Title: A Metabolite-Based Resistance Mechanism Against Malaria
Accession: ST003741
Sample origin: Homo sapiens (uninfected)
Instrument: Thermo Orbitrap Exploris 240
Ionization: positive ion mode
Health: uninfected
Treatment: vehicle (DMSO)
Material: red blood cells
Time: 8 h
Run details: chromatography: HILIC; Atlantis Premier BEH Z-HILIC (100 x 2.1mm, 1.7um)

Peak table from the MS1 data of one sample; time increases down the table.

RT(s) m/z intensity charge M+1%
509 220.9236 5.7e4 - -
510 828.8074 3.3e5 1 18
510 62.9879 1.0e5 - -
510 487.3595 9.0e4 - -
510 888.7630 7.7e4 - -
510 267.9776 5.8e4 - -
511 838.8361 3.6e5 1 9
511 896.7947 1.4e5 - -
512 226.9569 5.3e5 - -
512 226.9606 2.1e5 - -
512 378.8995 1.2e5 - -
512 135.0026 9.2e4 - -
512 310.9123 8.2e4 - -
512 833.8210 7.7e4 - -
512 294.9491 7.5e4 - -
512 281.9039 7.3e4 - -
512 485.8659 7.1e4 - -
512 862.8014 6.7e4 - -
512 795.8118 6.0e4 - -
513 242.9249 2.3e5 - -
513 331.2085 8.9e4 - -
513 867.8147 6.6e4 - -
513 429.3178 6.4e4 - -
513 385.2917 6.0e4 - -
515 261.1304 4.5e5 - -
515 349.8913 1.6e5 - -
515 417.8787 1.5e5 - -
515 399.3072 7.2e4 - -
515 326.8761 6.6e4 - -
516 173.0781 3.0e5 - -
516 273.1668 1.0e5 - -
516 299.1823 8.9e4 - -
516 306.8942 7.1e4 - -
517 250.0407 5.2e5 1 9
517 217.1042 4.8e5 1 10
517 215.1250 9.2e4 - -
517 553.8531 6.3e4 - -
517 139.0476 6.0e4 - -
518 144.1017 3.6e5 1 9
519 446.8868 8.2e4 - -
519 514.8742 6.3e4 - -
520 253.2634 5.8e4 - -
520 305.1477 4.6e5 1 12
520 194.1172 4.4e5 - -
521 231.1700 6.9e4 - -
522 139.1227 3.7e5 - -
523 113.1071 4.6e5 - -
523 130.1588 3.1e5 - -
523 182.1648 1.8e5 - -
523 368.2191 6.0e4 1 19
524 115.1227 5.0e5 - -
524 117.1384 1.3e5 - -
524 261.1441 7.0e4 - -
525 162.9067 6.0e4 - -
526 184.0900 1.1e5 - -
526 166.0859 7.0e4 - -
528 195.1225 2.5e5 - -
528 100.1118 1.6e5 - -
529 118.0860 4.1e5 - -
529 184.1805 2.5e5 - -
529 103.1227 8.1e4 - -
529 144.0653 6.6e4 - -
530 184.9852 4.5e5 - -
530 274.0852 2.4e5 1 14
530 69.0446 7.2e4 - -
531 154.0584 3.3e5 - -
531 130.1589 2.9e5 - -
531 88.0755 2.5e5 - -
531 167.1540 1.7e5 - -
533 90.0547 3.4e5 - -
533 145.1697 8.0e4 - -
533 267.0882 7.2e4 - -
533 188.1277 5.9e4 - -
533 176.0291 8.9e4 - -
534 244.0278 7.3e4 - -
535 86.0598 8.6e4 - -
536 132.0733 5.0e5 - -
536 494.8109 2.3e5 - -
536 132.0719 2.2e5 - -
536 303.8833 7.7e4 - -
536 141.1384 6.7e4 - -
536 269.9575 6.1e4 - -
536 511.8372 5.8e4 - -
536 487.8373 5.8e4 - -
537 263.1411 1.0e5 - -
537 132.0567 6.7e4 - -
537 422.1052 6.2e4 - -
538 192.0143 1.9e5 - -
538 406.1313 8.7e4 - -
538 384.1494 8.6e4 - -
539 256.1751 1.1e5 - -
539 249.1553 1.1e5 - -
539 277.1043 1.1e5 - -
539 329.0915 9.5e4 - -
540 176.0403 5.3e5 - -
540 146.1649 4.4e5 - -
540 547.2661 3.7e5 1 17
540 307.1096 3.6e5 1 8
540 438.1788 3.2e5 1 16
540 152.0218 1.6e5 - -
540 525.2843 1.3e5 1 11
540 569.2480 1.3e5 1 20
540 678.3353 1.2e5 1 27
540 323.0835 8.3e4 - -
540 454.1529 7.9e4 - -
540 700.3171 6.8e4 - -
540 234.0017 6.5e4 - -
540 258.9883 6.2e4 - -
540 255.9835 5.7e4 - -
540 468.3886 5.7e4 1 42
541 432.1708 1.3e5 1 22
541 264.1429 1.3e5 - -
541 516.1220 1.2e5 - -
541 298.9806 1.2e5 - -
541 363.0709 1.1e5 - -
541 70.0650 8.9e4 - -
541 385.0529 8.1e4 - -
541 232.0017 7.5e4 - -
541 276.9987 6.8e4 - -
541 447.1266 5.9e4 - -
541 526.4304 5.7e4 - -
542 136.0478 4.5e5 - -
543 190.1296 7.5e4 - -
543 233.0782 7.0e4 - -
544 94.0618 1.8e5 - -
544 162.1122 1.6e5 - -
544 509.2467 1.3e5 1 28
544 344.2273 8.1e4 - -
545 263.0822 1.9e5 - -
545 247.1083 1.1e5 - -
545 378.1774 6.4e4 - -
546 113.1071 4.5e5 - -
547 118.0860 4.2e5 - -
547 194.1172 3.9e5 - -
549 494.8108 2.4e5 1 10
549 470.8108 1.2e5 - -
549 303.8833 7.5e4 - -
551 143.0483 5.8e4 - -
551 148.0036 5.7e4 - -
552 124.0787 2.5e5 - -
553 118.0860 4.0e5 - -
553 132.1016 3.4e5 - -
553 169.9855 2.2e5 - -
553 74.0600 1.5e5 - -
553 185.9594 1.0e5 - -
553 102.0547 9.3e4 - -
554 203.2227 5.3e5 - -
554 129.0656 2.9e5 1 5
554 164.0291 9.0e4 - -
555 130.1588 2.8e5 - -
555 156.1492 1.0e5 - -
555 374.3007 5.6e4 - -
556 102.1275 2.5e5 - -
556 144.1380 8.7e4 - -
559 88.0755 2.6e5 - -
560 143.1540 1.6e5 - -
560 116.1068 1.1e5 - -
561 115.1227 5.0e5 1 9
561 139.1227 3.6e5 - -
561 102.1275 2.7e5 - -
562 64.0156 3.1e5 - -
563 159.1489 6.5e4 - -
564 305.1477 8.4e4 - -
564 336.3104 5.9e4 - -
565 118.0860 4.0e5 - -
566 90.0547 3.0e5 1 4
566 114.0911 1.5e5 - -
566 118.1224 6.6e4 - -
566 251.1849 6.3e4 1 16
567 194.1172 3.8e5 - -
567 83.0602 1.7e5 1 7
567 226.9512 8.2e4 - -
567 242.9250 5.9e4 - -
568 113.1071 4.6e5 - -
569 130.1587 2.9e5 - -
569 182.1648 2.2e5 - -
569 75.0933 6.5e4 - -
570 240.1802 1.5e5 1 12
570 74.0975 1.4e5 - -
571 184.1805 2.7e5 - -
571 470.8107 1.3e5 - -
571 375.3211 1.2e5 1 29
571 303.8832 1.1e5 - -
571 97.0758 8.8e4 - -
571 438.3782 7.1e4 - -
571 393.3384 7.0e4 - -
571 535.8370 5.8e4 - -
572 100.1118 1.8e5 - -
572 210.1961 9.8e4 - -
572 247.1081 6.8e4 - -
572 284.2063 1.5e5 - -
572 203.2227 1.4e5 - -
572 89.1071 5.5e4 - -
573 129.1020 1.6e5 - -
573 511.8374 5.8e4 - -
574 64.0156 2.7e5 - -
574 300.2011 1.2e5 - -
574 424.3626 7.8e4 - -
574 74.0981 6.2e4 - -
574 332.9808 5.8e4 - -
